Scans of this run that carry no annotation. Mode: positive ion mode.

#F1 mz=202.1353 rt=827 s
pico m/z 115.9658, int. 153
pico m/z 120.0578, int. 896
pico m/z 144.0653, int. 73
pico m/z 159.9477, int. 83
pico m/z 162.1031, int. 94
pico m/z 178.9839, int. 101
pico m/z 179.9772, int. 170
pico m/z 202.1332, int. 1000

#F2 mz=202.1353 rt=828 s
pico m/z 113.0568, int. 83
pico m/z 120.0579, int. 483
pico m/z 122.0538, int. 98
pico m/z 131.9769, int. 87
pico m/z 135.0038, int. 411
pico m/z 161.9711, int. 79
pico m/z 172.1136, int. 98
pico m/z 177.9772, int. 79
pico m/z 179.9813, int. 79
pico m/z 202.1349, int. 1000

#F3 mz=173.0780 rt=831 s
pico m/z 131.9275, int. 69
pico m/z 133.9290, int. 44
pico m/z 149.9353, int. 58
pico m/z 173.0771, int. 1000

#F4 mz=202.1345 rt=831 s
pico m/z 115.0997, int. 102
pico m/z 120.0588, int. 473
pico m/z 121.0487, int. 93
pico m/z 122.0542, int. 111
pico m/z 135.0031, int. 381
pico m/z 159.0026, int. 111
pico m/z 159.9666, int. 115
pico m/z 162.0901, int. 102
pico m/z 177.9805, int. 128
pico m/z 202.1368, int. 1000

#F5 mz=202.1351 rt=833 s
pico m/z 115.9664, int. 116
pico m/z 120.0568, int. 1000
pico m/z 131.9689, int. 116
pico m/z 133.9728, int. 144
pico m/z 135.0030, int. 194
pico m/z 145.9832, int. 157
pico m/z 161.9781, int. 125
pico m/z 169.0872, int. 153
pico m/z 178.9762, int. 116
pico m/z 202.1313, int. 866

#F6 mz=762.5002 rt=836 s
pico m/z 101.0702, int. 190
pico m/z 164.0094, int. 29
pico m/z 184.0726, int. 1000
pico m/z 185.0745, int. 37
pico m/z 415.2190, int. 29
pico m/z 437.2061, int. 43
pico m/z 758.5618, int. 120
pico m/z 759.5743, int. 114
pico m/z 760.5844, int. 155
pico m/z 762.5050, int. 490

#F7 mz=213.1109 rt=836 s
pico m/z 130.0851, int. 1000
pico m/z 131.0918, int. 74
pico m/z 132.0875, int. 64
pico m/z 142.0878, int. 74
pico m/z 156.0621, int. 59
pico m/z 170.1876, int. 173
pico m/z 182.0782, int. 64
pico m/z 195.1233, int. 69
pico m/z 197.0789, int. 74
pico m/z 213.1091, int. 228

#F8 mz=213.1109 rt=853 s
pico m/z 83.0844, int. 95
pico m/z 90.0651, int. 69
pico m/z 130.0867, int. 688
pico m/z 131.0869, int. 86
pico m/z 155.1186, int. 82
pico m/z 170.1877, int. 62
pico m/z 172.0845, int. 89
pico m/z 173.0983, int. 66
pico m/z 195.1237, int. 92
pico m/z 213.1115, int. 1000

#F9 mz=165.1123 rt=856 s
pico m/z 83.0617, int. 78
pico m/z 108.0781, int. 87
pico m/z 122.0957, int. 113
pico m/z 124.0871, int. 251
pico m/z 125.0824, int. 87
pico m/z 136.0979, int. 117
pico m/z 137.9655, int. 95
pico m/z 165.1116, int. 1000

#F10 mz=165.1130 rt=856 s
pico m/z 81.0694, int. 79
pico m/z 82.0674, int. 89
pico m/z 84.0449, int. 98
pico m/z 118.9678, int. 76
pico m/z 124.0867, int. 142
pico m/z 125.0700, int. 70
pico m/z 125.0815, int. 92
pico m/z 137.1105, int. 89
pico m/z 148.0890, int. 196
pico m/z 165.1112, int. 1000

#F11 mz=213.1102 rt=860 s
pico m/z 97.1010, int. 212
pico m/z 111.1141, int. 67
pico m/z 127.0861, int. 93
pico m/z 130.0858, int. 1000
pico m/z 131.9141, int. 62
pico m/z 145.0455, int. 78
pico m/z 172.1966, int. 78
pico m/z 188.9799, int. 31
pico m/z 213.1104, int. 783

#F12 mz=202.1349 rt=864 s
pico m/z 120.0567, int. 878
pico m/z 131.9745, int. 141
pico m/z 133.0754, int. 78
pico m/z 144.0632, int. 112
pico m/z 146.0788, int. 122
pico m/z 161.0959, int. 98
pico m/z 161.9693, int. 141
pico m/z 177.9904, int. 117
pico m/z 179.9848, int. 137
pico m/z 202.1325, int. 1000

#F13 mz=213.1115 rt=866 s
pico m/z 83.0854, int. 76
pico m/z 125.0172, int. 55
pico m/z 130.0858, int. 1000
pico m/z 131.0884, int. 101
pico m/z 170.1923, int. 84
pico m/z 173.1027, int. 29
pico m/z 176.0313, int. 46
pico m/z 213.1115, int. 527

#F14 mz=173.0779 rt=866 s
pico m/z 87.0409, int. 127
pico m/z 90.9762, int. 103
pico m/z 130.0586, int. 99
pico m/z 134.0693, int. 111
pico m/z 173.0764, int. 1000

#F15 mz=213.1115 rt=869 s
pico m/z 130.0858, int. 1000
pico m/z 131.0876, int. 60
pico m/z 170.1911, int. 60
pico m/z 172.0880, int. 70
pico m/z 213.1121, int. 893

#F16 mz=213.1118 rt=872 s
pico m/z 84.0792, int. 69
pico m/z 130.0853, int. 685
pico m/z 131.0929, int. 72
pico m/z 170.1885, int. 157
pico m/z 191.9813, int. 102
pico m/z 195.1311, int. 75
pico m/z 197.1062, int. 59
pico m/z 213.1125, int. 1000

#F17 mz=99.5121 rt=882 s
pico m/z 74.9379, int. 129
pico m/z 88.0050, int. 184
pico m/z 89.0016, int. 178
pico m/z 96.0050, int. 135
pico m/z 97.0103, int. 1000

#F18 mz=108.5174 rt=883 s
pico m/z 84.9284, int. 114
pico m/z 87.0041, int. 707
pico m/z 95.0071, int. 164
pico m/z 96.0085, int. 229
pico m/z 97.0121, int. 358
pico m/z 97.9489, int. 139
pico m/z 98.0141, int. 1000
pico m/z 107.0159, int. 129

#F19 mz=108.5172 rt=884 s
pico m/z 86.0071, int. 445
pico m/z 87.0035, int. 1000
pico m/z 87.0513, int. 70
pico m/z 90.9448, int. 101
pico m/z 96.0084, int. 478
pico m/z 97.0106, int. 114
pico m/z 98.0137, int. 666
pico m/z 99.0118, int. 199
pico m/z 105.0135, int. 79
pico m/z 106.0096, int. 70

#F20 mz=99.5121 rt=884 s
pico m/z 78.9989, int. 36
pico m/z 83.9967, int. 36
pico m/z 87.0038, int. 383
pico m/z 88.0046, int. 276
pico m/z 89.0003, int. 60
pico m/z 94.0021, int. 43
pico m/z 96.0095, int. 343
pico m/z 96.9232, int. 37
pico m/z 97.0093, int. 1000
pico m/z 98.0069, int. 210

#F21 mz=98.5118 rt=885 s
pico m/z 84.0662, int. 56
pico m/z 86.0069, int. 85
pico m/z 87.0048, int. 1000
pico m/z 87.0307, int. 62
pico m/z 88.0041, int. 240
pico m/z 89.0098, int. 53
pico m/z 90.9497, int. 85
pico m/z 95.0127, int. 153
pico m/z 96.0088, int. 792
pico m/z 97.0086, int. 856

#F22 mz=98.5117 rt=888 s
pico m/z 74.9379, int. 39
pico m/z 77.0016, int. 40
pico m/z 77.9986, int. 146
pico m/z 86.0060, int. 85
pico m/z 87.0038, int. 1000
pico m/z 88.9521, int. 58
pico m/z 89.0089, int. 42
pico m/z 90.9480, int. 177
pico m/z 96.0094, int. 990
pico m/z 97.0083, int. 171

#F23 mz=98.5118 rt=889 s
pico m/z 77.0016, int. 37
pico m/z 77.9989, int. 120
pico m/z 85.9924, int. 36
pico m/z 86.0227, int. 30
pico m/z 87.0045, int. 1000
pico m/z 87.0609, int. 38
pico m/z 88.0210, int. 30
pico m/z 90.9461, int. 74
pico m/z 96.0096, int. 600
pico m/z 97.0085, int. 65

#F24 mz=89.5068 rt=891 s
pico m/z 77.9996, int. 76
pico m/z 86.0065, int. 113
pico m/z 87.0040, int. 1000

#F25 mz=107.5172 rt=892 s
pico m/z 77.9996, int. 336
pico m/z 84.9330, int. 291
pico m/z 85.0047, int. 218
pico m/z 86.0063, int. 1000
pico m/z 88.9509, int. 109
pico m/z 93.0215, int. 364
pico m/z 95.0139, int. 227
pico m/z 96.0087, int. 327
pico m/z 97.9900, int. 218

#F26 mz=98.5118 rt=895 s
pico m/z 77.9990, int. 77
pico m/z 86.0072, int. 137
pico m/z 86.0548, int. 24
pico m/z 87.0036, int. 860
pico m/z 87.0706, int. 20
pico m/z 88.0051, int. 20
pico m/z 90.9487, int. 49
pico m/z 95.0145, int. 39
pico m/z 96.0089, int. 1000
pico m/z 96.1185, int. 23

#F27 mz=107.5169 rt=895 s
pico m/z 77.9969, int. 333
pico m/z 86.0071, int. 403
pico m/z 87.0771, int. 306
pico m/z 88.9553, int. 333
pico m/z 91.0301, int. 319
pico m/z 93.0214, int. 458
pico m/z 95.0131, int. 1000
pico m/z 97.9520, int. 236
pico m/z 104.0160, int. 542
pico m/z 105.0136, int. 472

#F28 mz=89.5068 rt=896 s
pico m/z 77.9978, int. 93
pico m/z 86.0059, int. 83
pico m/z 87.0042, int. 1000

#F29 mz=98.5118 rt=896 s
pico m/z 77.9998, int. 132
pico m/z 82.9962, int. 27
pico m/z 86.0050, int. 63
pico m/z 87.0038, int. 1000
pico m/z 90.9470, int. 78
pico m/z 95.0116, int. 39
pico m/z 96.0087, int. 604
pico m/z 96.0519, int. 25
pico m/z 96.9821, int. 23
pico m/z 97.0068, int. 64

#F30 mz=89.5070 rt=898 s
pico m/z 77.9989, int. 91
pico m/z 82.9985, int. 35
pico m/z 86.0077, int. 97
pico m/z 87.0043, int. 1000
pico m/z 88.0059, int. 50

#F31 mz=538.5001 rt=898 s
pico m/z 187.0227, int. 197
pico m/z 310.8452, int. 146
pico m/z 337.9626, int. 154
pico m/z 345.2559, int. 154
pico m/z 395.4831, int. 327
pico m/z 489.4920, int. 154
pico m/z 489.9824, int. 146
pico m/z 509.9967, int. 1000
pico m/z 514.1326, int. 161
pico m/z 519.0007, int. 603

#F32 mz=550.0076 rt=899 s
pico m/z 115.9580, int. 110
pico m/z 133.9696, int. 110
pico m/z 517.9961, int. 34
pico m/z 526.9924, int. 1000
pico m/z 527.4946, int. 186
pico m/z 528.0026, int. 52
pico m/z 537.5055, int. 54
pico m/z 538.5012, int. 792
pico m/z 539.0056, int. 193
pico m/z 539.5027, int. 51

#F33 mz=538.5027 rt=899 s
pico m/z 98.9757, int. 170
pico m/z 478.7462, int. 189
pico m/z 485.4701, int. 170
pico m/z 498.4911, int. 212
pico m/z 508.8016, int. 260
pico m/z 509.6862, int. 193
pico m/z 510.0000, int. 608
pico m/z 510.1765, int. 170
pico m/z 519.0090, int. 1000
pico m/z 525.9568, int. 208

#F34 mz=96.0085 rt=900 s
pico m/z 76.9999, int. 31
pico m/z 77.9986, int. 155
pico m/z 81.9994, int. 31
pico m/z 86.0065, int. 259
pico m/z 87.0041, int. 1000
pico m/z 88.9541, int. 32
pico m/z 90.9472, int. 101
pico m/z 93.0173, int. 28
pico m/z 94.0681, int. 29
pico m/z 96.0098, int. 696

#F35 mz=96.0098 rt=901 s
pico m/z 77.0017, int. 86
pico m/z 77.9993, int. 20
pico m/z 86.0068, int. 148
pico m/z 87.0044, int. 1000
pico m/z 87.0744, int. 39
pico m/z 90.9475, int. 238
pico m/z 92.9519, int. 22
pico m/z 96.0089, int. 420

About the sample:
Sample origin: Mus musculus
Instrument: Bruker impact HD (Q-TOF)
Study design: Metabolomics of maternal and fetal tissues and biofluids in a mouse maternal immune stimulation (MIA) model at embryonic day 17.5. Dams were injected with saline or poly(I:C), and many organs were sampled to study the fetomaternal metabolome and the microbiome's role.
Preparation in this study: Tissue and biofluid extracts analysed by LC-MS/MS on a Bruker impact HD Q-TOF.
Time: embryonic day 17.5
Project: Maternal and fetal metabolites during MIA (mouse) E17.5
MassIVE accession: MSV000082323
